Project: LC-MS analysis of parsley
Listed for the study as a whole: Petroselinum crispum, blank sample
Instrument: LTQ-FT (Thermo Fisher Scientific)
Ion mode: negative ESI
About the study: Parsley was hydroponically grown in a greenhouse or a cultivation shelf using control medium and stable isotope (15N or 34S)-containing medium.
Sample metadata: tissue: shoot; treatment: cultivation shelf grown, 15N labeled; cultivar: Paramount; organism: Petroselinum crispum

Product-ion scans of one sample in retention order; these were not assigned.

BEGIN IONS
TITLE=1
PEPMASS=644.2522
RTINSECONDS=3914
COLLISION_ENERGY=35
568.2981 485
600.3377 27
612.2557 999
END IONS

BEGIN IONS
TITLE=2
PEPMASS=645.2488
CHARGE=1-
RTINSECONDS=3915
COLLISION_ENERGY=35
569.3546 378
570.3687 404
613.2975 999
614.3038 916
END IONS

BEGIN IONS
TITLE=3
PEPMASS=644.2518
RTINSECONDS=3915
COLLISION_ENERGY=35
568.3189 465
600.3351 23
612.2509 999
END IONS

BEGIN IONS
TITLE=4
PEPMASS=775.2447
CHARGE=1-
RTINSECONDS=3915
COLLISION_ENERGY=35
457.2051 298
603.3442 392
698.3815 269
699.5804 343
729.1539 365
729.8622 999
731.4605 908
742.3266 461
743.2386 554
757.1529 413
END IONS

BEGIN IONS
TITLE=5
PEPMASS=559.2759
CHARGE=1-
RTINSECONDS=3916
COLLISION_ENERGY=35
223.2565 37
342.2422 40
381.2650 37
389.3749 23
469.0195 28
473.2916 57
513.3138 999
515.2763 334
541.2697 98
END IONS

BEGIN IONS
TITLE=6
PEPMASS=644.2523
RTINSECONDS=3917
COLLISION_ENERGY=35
568.2879 503
600.4149 26
612.2491 999
END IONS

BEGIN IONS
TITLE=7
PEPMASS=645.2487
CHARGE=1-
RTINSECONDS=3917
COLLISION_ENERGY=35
397.2021 49
569.4650 79
570.4468 264
571.3845 404
614.2625 755
615.2729 999
END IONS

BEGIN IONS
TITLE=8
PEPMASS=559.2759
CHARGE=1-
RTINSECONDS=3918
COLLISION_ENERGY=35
481.4171 27
483.0126 78
509.0556 26
513.2730 999
514.2101 28
515.2739 596
531.3415 24
541.3549 70
END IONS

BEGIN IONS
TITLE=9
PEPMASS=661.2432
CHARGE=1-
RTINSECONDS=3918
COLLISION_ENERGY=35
259.1039 501
260.2693 246
303.2546 999
304.2516 921
357.2262 421
358.2984 418
586.3595 181
617.8513 133
618.5577 181
630.2542 648
END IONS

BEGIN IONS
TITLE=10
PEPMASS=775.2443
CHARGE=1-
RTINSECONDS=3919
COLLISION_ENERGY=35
712.4216 194
729.6860 999
730.6342 608
731.8115 139
732.4660 164
739.9944 405
744.3287 254
757.3401 263
758.2597 326
761.7182 143
END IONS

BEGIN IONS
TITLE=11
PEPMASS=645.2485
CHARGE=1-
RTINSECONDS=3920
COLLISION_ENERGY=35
568.6581 54
569.3792 432
612.4146 124
613.2897 999
END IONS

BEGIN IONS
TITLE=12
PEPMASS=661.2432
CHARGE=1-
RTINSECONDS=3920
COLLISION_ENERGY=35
259.1365 449
260.2091 209
303.1319 999
304.2241 640
357.1072 341
358.2516 227
618.3444 234
629.2689 120
630.3004 543
644.2812 136
END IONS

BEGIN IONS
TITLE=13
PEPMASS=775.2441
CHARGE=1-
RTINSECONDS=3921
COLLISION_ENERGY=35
615.0656 115
684.0615 175
702.3666 245
713.7264 263
714.4411 150
729.6336 999
730.6514 579
732.5414 164
738.2801 117
757.4928 496
END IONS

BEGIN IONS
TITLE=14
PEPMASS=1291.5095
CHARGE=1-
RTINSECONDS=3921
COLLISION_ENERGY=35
989.1908 253
1095.1826 364
1241.4905 455
1252.6394 250
1259.5939 999
1273.7751 110
END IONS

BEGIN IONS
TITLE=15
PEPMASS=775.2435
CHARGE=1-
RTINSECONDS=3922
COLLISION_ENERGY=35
545.3420 177
637.4980 278
643.2352 153
729.5799 999
730.7568 582
731.5710 255
739.6227 184
744.1785 231
757.5048 329
758.1262 278
END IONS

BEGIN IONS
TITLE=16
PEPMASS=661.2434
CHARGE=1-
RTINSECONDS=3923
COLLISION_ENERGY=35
259.2439 481
260.1769 454
303.0621 999
304.1194 800
357.1542 542
358.2450 561
586.4969 332
618.3769 423
630.2721 700
644.0565 193
END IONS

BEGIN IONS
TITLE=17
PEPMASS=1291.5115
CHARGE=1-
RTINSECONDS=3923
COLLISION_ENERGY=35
675.4048 133
696.2322 101
1037.4324 269
1069.4862 660
1227.3733 150
1228.6187 999
1230.5631 199
1241.5909 214
END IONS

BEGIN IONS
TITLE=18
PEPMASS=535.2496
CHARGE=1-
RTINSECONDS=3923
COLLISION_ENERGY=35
447.2119 60
457.3569 999
491.3884 57
501.3378 351
END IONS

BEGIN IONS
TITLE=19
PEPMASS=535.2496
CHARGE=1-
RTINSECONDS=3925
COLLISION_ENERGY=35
331.2113 32
389.2964 22
447.3868 41
457.3436 999
491.3922 63
500.7990 23
501.4132 360
END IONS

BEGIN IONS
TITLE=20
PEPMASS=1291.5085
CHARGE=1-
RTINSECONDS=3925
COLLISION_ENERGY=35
967.0553 252
1161.2988 439
1259.6401 999
END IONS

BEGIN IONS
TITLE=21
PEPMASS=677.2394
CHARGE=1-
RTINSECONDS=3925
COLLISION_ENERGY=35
302.1597 125
357.2872 343
463.3811 161
525.3259 138
557.3941 139
601.4146 183
633.1756 186
644.3564 284
645.2789 999
659.2292 747
END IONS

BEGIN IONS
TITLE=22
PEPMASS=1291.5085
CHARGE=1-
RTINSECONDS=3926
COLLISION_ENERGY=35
1217.8658 999
1241.7845 667
END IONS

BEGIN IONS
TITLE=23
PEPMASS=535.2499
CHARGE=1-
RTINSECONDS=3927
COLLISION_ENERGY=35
331.2978 61
389.2544 28
447.5066 27
457.3496 999
491.4477 47
501.3947 411
END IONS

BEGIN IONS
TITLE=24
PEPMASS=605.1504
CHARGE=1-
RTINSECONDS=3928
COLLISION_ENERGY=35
269.1262 999
310.9758 35
443.0378 39
473.1617 308
545.2883 382
561.2142 48
563.3051 528
569.1060 30
586.4868 36
587.3436 87
END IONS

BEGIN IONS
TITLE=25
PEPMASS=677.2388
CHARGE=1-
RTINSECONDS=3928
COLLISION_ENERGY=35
302.2044 153
357.2026 276
490.4523 86
601.3878 203
632.6215 84
633.3421 130
643.3898 136
644.2879 271
645.3343 999
659.3064 371
END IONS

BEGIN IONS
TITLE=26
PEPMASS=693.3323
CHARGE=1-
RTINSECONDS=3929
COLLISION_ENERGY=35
531.3699 203
593.1938 247
594.8538 118
617.3428 127
647.2584 999
649.3613 214
650.0233 126
657.3532 130
661.1368 320
675.2458 365
END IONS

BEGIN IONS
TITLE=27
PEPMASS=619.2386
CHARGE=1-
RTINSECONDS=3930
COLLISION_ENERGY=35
431.2220 228
439.3331 360
519.2701 243
544.9653 215
573.2746 477
575.1181 892
583.3939 301
587.3822 214
600.3469 416
601.3545 999
END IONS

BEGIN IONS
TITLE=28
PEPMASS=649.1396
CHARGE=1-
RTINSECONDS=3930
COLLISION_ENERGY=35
407.6555 142
572.8757 245
600.1298 149
604.5739 360
605.3147 257
606.4513 999
616.2672 203
617.2557 418
618.2678 590
622.9901 199
END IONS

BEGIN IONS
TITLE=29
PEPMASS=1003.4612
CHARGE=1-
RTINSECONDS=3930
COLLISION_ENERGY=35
309.2605 999
637.5535 117
772.9935 150
830.2512 152
888.0759 294
897.6416 133
933.6622 240
959.3379 120
980.1206 217
985.2542 364
END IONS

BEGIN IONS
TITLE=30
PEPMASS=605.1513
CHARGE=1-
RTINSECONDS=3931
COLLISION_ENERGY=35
269.0363 999
311.0970 67
443.2559 45
473.3456 289
517.4263 22
543.2676 39
545.3220 357
561.5433 21
563.2719 634
586.3082 40
END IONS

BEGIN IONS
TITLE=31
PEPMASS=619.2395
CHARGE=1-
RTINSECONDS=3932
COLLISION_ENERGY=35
454.2886 431
473.8797 370
546.1558 401
557.3491 464
573.5349 480
574.4120 674
575.2941 999
587.2408 653
600.3433 973
601.3535 401
END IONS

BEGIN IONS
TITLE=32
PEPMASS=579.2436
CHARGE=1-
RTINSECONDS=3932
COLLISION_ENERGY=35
307.1089 49
315.1919 47
351.8862 102
395.2404 57
516.3558 47
517.4529 49
535.3613 999
551.1938 71
561.4282 96
563.4832 62
END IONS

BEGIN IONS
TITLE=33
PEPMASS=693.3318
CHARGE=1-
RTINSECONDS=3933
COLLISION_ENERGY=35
555.4494 109
593.3326 192
615.4543 67
617.3820 198
621.2825 78
629.1921 75
647.2642 999
649.2305 178
652.8173 134
675.2056 360
END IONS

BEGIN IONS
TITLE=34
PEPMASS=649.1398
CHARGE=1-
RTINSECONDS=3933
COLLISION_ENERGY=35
405.4988 46
573.3246 48
589.2209 86
604.1509 112
605.2977 515
606.4133 999
607.4136 131
617.4039 345
618.3290 61
631.4142 118
END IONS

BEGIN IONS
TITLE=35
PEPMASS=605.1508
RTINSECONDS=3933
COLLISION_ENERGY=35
269.0343 999
311.2183 31
443.3602 87
473.2281 222
545.2581 311
560.5997 38
561.2703 46
563.2578 668
586.4474 39
587.4062 27
END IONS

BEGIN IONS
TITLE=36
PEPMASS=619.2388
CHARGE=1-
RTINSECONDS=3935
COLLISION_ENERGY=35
387.1105 236
410.0864 317
432.2404 201
531.0547 354
547.5150 160
573.2997 297
575.2255 265
583.4300 304
600.2720 425
601.3739 999
END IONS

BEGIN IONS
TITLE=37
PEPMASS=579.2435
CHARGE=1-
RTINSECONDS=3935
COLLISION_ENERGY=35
285.1257 168
295.3334 56
383.2678 197
470.2834 57
471.4341 80
483.4287 121
493.6703 60
533.3159 159
535.3204 999
541.5027 72
END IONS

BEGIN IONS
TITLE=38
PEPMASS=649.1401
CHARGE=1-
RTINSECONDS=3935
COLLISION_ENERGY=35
480.2983 105
573.2816 170
574.2418 140
576.0734 122
587.5953 134
604.9493 185
606.3203 999
617.3964 563
631.1896 286
632.0046 190
END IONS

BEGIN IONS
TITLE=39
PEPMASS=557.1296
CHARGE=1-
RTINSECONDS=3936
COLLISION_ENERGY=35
162.9702 25
350.1681 25
434.3018 30
472.1368 49
479.3832 41
480.2374 27
513.5112 110
514.2676 999
523.1736 27
540.4628 23
END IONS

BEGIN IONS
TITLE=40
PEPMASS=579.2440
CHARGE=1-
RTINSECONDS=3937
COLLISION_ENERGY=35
331.1240 70
343.2470 35
383.1165 93
449.5042 29
465.3593 40
507.7158 28
519.5236 24
521.6381 33
533.2873 56
535.3562 999
END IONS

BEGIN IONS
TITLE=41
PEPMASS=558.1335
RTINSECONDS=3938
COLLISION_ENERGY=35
287.2419 27
349.2877 48
462.2179 30
479.3478 92
480.5861 74
499.9868 33
511.4100 61
513.1884 128
514.2455 999
539.5369 27
END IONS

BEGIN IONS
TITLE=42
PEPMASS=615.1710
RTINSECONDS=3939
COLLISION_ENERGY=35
307.1349 214
349.0859 146
469.2679 440
471.2169 999
513.3503 440
553.0878 287
555.4924 167
570.1186 172
571.3865 197
597.3671 204
END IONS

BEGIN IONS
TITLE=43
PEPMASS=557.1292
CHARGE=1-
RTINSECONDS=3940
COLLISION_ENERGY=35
411.2088 43
479.5649 47
513.1546 999
539.1937 26
END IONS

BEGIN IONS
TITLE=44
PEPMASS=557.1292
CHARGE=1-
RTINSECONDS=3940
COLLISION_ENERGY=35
466.2411 22
471.9351 31
493.4578 34
514.1055 999
515.2112 36
539.5705 24
540.5748 23
END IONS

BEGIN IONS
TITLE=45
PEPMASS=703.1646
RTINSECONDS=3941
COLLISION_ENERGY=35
513.2930 20
545.1999 30
617.0665 41
619.8333 38
659.2371 999
685.4406 40
END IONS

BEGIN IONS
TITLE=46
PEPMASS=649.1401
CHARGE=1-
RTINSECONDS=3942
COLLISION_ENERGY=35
397.1824 33
546.2956 42
565.3474 22
572.3897 34
588.8575 26
603.5577 24
605.2852 999
616.2957 154
617.3503 63
631.1109 90
END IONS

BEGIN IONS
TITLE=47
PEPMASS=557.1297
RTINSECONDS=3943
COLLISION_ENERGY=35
471.2301 23
513.1545 999
539.1657 25
END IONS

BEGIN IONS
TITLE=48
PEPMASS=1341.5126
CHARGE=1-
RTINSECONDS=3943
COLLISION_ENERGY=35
707.4863 559
969.9735 384
1112.8550 394
1249.0944 198
1277.7726 999
END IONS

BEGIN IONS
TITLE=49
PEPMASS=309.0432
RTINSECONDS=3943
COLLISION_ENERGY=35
229.0593 999
291.2183 75
END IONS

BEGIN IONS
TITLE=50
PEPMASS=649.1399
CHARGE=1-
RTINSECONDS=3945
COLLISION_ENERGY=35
399.2679 22
415.3571 25
552.2180 23
572.5036 24
573.3074 41
602.9473 23
604.7196 183
605.3863 999
616.4247 119
631.3172 61
END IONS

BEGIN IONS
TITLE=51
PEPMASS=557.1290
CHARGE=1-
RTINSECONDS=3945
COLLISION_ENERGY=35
349.0706 34
479.4410 30
513.1847 999
538.6327 27
END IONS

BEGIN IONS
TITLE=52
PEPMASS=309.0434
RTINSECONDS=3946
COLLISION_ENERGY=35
229.0893 999
291.2964 53
END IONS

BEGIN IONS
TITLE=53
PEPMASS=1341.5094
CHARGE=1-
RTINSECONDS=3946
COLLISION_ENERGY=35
756.3297 394
1066.5715 227
1142.7200 555
1308.7366 352
1326.1624 999
END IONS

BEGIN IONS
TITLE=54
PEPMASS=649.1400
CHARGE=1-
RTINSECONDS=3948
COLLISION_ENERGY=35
254.2235 23
464.3116 30
572.4230 21
577.1478 27
587.1999 33
605.3205 999
616.2247 172
630.7692 72
631.4341 45
END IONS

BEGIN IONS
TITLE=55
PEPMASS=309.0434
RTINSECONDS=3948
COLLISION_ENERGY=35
229.1021 999
291.3096 56
END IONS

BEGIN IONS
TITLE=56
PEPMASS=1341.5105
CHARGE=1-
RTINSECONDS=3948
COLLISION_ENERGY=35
1147.4884 118
1296.5450 999
1313.1201 502
1322.5735 606
END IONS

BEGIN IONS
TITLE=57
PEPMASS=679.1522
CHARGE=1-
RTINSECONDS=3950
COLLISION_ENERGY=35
602.3371 74
603.4603 165
617.5511 39
632.4543 33
633.4070 29
635.2272 999
646.6186 96
647.5298 91
660.4755 126
661.2999 39
END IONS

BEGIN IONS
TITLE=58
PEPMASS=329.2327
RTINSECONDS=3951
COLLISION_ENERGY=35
169.1442 65
181.1476 189
197.2097 65
199.1567 334
211.2169 420
229.2166 114
275.2919 82
285.1803 165
293.3450 276
311.2004 999
END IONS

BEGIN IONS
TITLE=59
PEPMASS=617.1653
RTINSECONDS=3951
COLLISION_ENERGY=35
289.2764 49
409.2424 780
427.3347 62
453.2209 419
471.2614 152
472.2452 61
533.3669 40
573.3500 999
594.8710 27
599.2673 301
END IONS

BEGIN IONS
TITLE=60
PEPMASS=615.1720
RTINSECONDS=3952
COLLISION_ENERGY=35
325.2622 182
349.1152 183
427.2277 620
469.3793 999
471.0919 823
509.2542 400
513.1041 340
553.2546 292
571.3998 450
597.3195 309
END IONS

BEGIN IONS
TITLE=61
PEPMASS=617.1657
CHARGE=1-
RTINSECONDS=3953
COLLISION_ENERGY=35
309.3801 36
359.0226 38
409.2476 657
431.1379 51
453.2533 300
471.0984 244
473.1570 54
572.4133 52
573.2620 999
599.2591 182
END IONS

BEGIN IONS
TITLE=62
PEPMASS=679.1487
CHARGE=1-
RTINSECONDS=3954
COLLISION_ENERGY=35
599.4085 36
603.3094 74
617.3650 41
632.7742 43
634.6208 146
635.3660 999
646.4162 35
647.3627 180
661.2827 105
670.1794 27
END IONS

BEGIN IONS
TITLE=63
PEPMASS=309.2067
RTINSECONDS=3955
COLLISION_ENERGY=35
229.0814 999
239.2386 37
273.2617 20
291.1948 86
END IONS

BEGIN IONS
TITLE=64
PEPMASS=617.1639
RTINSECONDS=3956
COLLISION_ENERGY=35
409.3475 360
427.1943 44
431.2287 42
453.1045 222
470.4255 65
471.2759 107
472.1579 54
528.4240 25
573.2385 999
599.1761 95
END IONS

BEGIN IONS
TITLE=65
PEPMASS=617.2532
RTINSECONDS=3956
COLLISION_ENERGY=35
409.2664 601
431.3645 37
453.2717 360
471.2279 149
472.0699 36
529.1519 34
555.4583 44
572.7119 162
573.3773 999
599.2769 119
END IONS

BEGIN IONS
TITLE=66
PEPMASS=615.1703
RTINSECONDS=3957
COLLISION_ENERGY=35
349.1781 147
427.2958 883
451.2686 352
469.2692 791
471.2177 999
509.3862 175
513.2432 134
553.3968 263
571.3204 381
597.2242 289
END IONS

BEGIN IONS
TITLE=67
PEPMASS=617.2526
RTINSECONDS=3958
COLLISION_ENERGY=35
289.1834 43
299.1113 39
409.2950 405
453.2631 245
470.9189 132
473.5291 54
555.3843 37
573.2968 999
585.3401 48
599.2067 155
END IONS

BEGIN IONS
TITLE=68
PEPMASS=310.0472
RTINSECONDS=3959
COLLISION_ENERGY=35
171.0564 93
221.2502 35
229.1337 999
230.1799 441
239.1978 200
240.2163 33
273.3057 72
274.2036 23
291.2321 390
292.3423 87
END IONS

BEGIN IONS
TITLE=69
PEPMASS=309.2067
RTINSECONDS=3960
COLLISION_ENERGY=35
171.1227 34
229.0843 999
239.2042 96
273.3007 35
291.3261 170
END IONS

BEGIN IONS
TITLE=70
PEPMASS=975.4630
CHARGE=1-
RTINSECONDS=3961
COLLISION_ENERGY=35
289.0724 93
309.1715 999
545.4044 169
801.8183 104
839.3924 153
869.3518 88
913.6096 521
931.1196 58
933.3248 184
957.4960 757
END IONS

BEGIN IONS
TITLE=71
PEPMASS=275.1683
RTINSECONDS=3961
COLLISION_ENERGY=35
257.1839 999
259.2141 29
END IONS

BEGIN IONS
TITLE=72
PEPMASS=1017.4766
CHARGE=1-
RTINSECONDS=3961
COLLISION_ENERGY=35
307.9294 382
309.0302 999
689.7605 176
865.4224 410
941.5801 317
955.1392 129
969.9685 657
971.7932 140
978.5206 329
999.1953 941
END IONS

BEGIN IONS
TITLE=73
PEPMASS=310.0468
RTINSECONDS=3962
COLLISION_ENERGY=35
171.1229 152
221.2026 44
229.1141 999
230.1594 556
239.2684 291
240.2019 55
273.2833 124
274.2651 30
291.2363 670
292.3047 150
END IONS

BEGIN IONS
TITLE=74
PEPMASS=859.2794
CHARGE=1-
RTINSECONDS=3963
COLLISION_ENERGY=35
727.2665 999
END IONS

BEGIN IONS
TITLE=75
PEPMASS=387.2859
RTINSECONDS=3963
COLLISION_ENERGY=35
289.1704 30
307.3652 21
327.3891 76
341.1533 999
343.1594 132
369.2589 165
371.4330 34
END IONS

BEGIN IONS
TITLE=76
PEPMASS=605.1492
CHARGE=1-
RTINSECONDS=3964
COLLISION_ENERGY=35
269.0636 999
311.0779 66
443.1945 36
455.1348 35
473.3552 326
545.3266 363
560.3286 23
561.2802 119
563.2701 770
587.2697 48
END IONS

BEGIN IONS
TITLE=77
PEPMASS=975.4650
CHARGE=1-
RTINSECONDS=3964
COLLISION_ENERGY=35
291.1177 69
308.1037 183
309.1369 999
808.0134 59
849.6013 109
929.6194 83
931.4791 94
943.4079 86
956.8279 247
957.5535 320
END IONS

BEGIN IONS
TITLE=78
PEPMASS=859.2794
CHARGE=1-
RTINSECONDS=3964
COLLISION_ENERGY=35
545.0007 21
552.3239 33
727.2856 999
728.2971 879
END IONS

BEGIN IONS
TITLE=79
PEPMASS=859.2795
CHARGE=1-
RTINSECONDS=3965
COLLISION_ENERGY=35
727.2883 999
END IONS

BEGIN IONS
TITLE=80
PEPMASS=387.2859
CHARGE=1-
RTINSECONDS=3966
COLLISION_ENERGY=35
327.2754 72
341.1891 999
343.2702 217
346.2723 23
351.2658 32
369.3387 195
END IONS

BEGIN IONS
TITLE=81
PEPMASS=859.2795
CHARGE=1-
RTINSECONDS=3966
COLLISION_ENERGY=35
684.3988 28
727.2850 999
728.2841 609
END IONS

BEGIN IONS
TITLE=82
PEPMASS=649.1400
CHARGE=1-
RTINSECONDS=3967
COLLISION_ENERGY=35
539.3311 70
569.3749 65
587.3096 84
589.2956 64
603.3221 113
605.6351 181
606.2358 999
613.8463 64
631.3682 88
632.4777 125
END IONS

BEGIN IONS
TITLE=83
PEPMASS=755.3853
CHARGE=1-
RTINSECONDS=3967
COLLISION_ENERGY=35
587.2198 104
605.3812 42
711.5673 999
713.4299 26
737.4827 42
END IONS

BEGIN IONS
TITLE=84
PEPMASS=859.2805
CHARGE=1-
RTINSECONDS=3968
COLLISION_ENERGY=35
727.2502 999
END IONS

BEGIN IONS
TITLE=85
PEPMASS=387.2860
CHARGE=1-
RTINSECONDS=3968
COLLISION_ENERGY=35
289.7737 23
325.3169 41
327.2724 253
341.2057 999
343.2751 181
351.3289 32
369.2310 243
371.2500 55
END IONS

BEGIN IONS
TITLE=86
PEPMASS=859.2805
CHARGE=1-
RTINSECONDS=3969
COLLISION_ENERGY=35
727.3029 999
728.3400 589
END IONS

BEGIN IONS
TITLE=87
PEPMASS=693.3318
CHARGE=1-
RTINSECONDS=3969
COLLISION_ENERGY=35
209.2365 52
397.2205 74
573.4003 44
617.2899 47
630.7395 67
647.2790 999
649.6301 156
657.6255 78
661.3967 97
675.4563 90
END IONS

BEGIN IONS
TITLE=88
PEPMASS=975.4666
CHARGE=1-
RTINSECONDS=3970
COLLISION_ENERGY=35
309.1174 999
595.0686 112
610.9354 67
749.1774 80
813.2429 76
899.8680 132
930.9747 282
946.9315 106
957.2092 321
958.7502 63
END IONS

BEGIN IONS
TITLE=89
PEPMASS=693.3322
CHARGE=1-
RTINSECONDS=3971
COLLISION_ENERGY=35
397.3969 48
415.4954 55
483.5708 30
617.7639 39
633.4744 34
647.2360 999
649.1931 129
661.2531 48
673.4312 33
675.3199 117
END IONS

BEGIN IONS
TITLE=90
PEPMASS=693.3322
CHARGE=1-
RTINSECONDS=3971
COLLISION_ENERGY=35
253.1368 85
389.0289 78
598.6744 114
617.6331 89
632.5240 198
647.6118 631
648.2807 999
650.4294 174
662.3961 130
676.4008 122
END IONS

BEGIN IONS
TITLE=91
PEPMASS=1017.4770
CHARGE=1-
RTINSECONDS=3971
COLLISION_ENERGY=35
309.1741 999
321.1137 116
691.4436 76
727.1980 114
747.4222 72
775.4956 138
832.0160 147
951.7291 140
953.1826 83
999.3743 181
END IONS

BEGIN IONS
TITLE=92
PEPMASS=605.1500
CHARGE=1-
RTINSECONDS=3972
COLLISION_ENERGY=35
269.0677 999
311.0631 57
443.1057 60
473.2540 435
545.2889 325
560.4678 25
561.4520 61
563.3079 743
587.1396 32
END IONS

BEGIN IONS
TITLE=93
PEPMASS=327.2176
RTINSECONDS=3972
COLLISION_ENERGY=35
171.0485 122
185.1531 134
197.0674 119
201.0817 58
209.1582 135
213.1076 72
283.2185 75
291.2852 340
309.2641 999
END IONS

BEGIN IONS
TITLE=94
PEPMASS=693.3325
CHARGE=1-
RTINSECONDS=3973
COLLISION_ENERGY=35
397.3663 42
585.7442 23
617.4131 28
647.2757 999
649.3052 53
661.1917 140
674.6087 58
675.5751 74
END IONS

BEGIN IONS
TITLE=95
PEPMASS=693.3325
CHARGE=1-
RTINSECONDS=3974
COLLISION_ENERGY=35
364.0843 52
398.1287 91
560.2621 56
572.4730 95
646.3752 76
647.2476 226
648.3508 999
650.5647 77
658.4785 122
659.4224 66
END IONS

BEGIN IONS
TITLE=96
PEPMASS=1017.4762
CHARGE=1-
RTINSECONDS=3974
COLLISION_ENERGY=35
291.1104 135
309.1703 999
457.0979 125
639.4148 157
871.3453 126
877.6255 269
955.0687 259
985.6016 169
990.9586 530
999.3647 554
END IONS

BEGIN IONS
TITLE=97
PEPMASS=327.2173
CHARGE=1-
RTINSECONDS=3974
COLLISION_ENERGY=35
171.1474 180
185.1759 86
197.1989 96
201.1569 71
209.1167 99
213.1765 105
291.2577 291
309.3334 999
END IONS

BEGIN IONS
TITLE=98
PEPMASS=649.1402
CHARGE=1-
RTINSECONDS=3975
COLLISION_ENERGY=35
399.2075 87
417.2518 72
560.1567 87
603.8417 84
605.5274 217
606.2669 999
617.2524 250
617.9672 106
627.5696 76
631.8386 114
END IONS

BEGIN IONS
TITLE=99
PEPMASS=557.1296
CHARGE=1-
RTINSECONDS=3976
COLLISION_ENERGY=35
471.1265 33
513.2586 999
END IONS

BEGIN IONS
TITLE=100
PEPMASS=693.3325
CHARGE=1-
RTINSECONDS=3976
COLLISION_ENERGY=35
415.2737 54
606.6850 41
632.0396 35
646.9070 34
647.5164 86
648.3343 999
664.5211 34
671.8430 81
676.2336 63
679.3853 39
END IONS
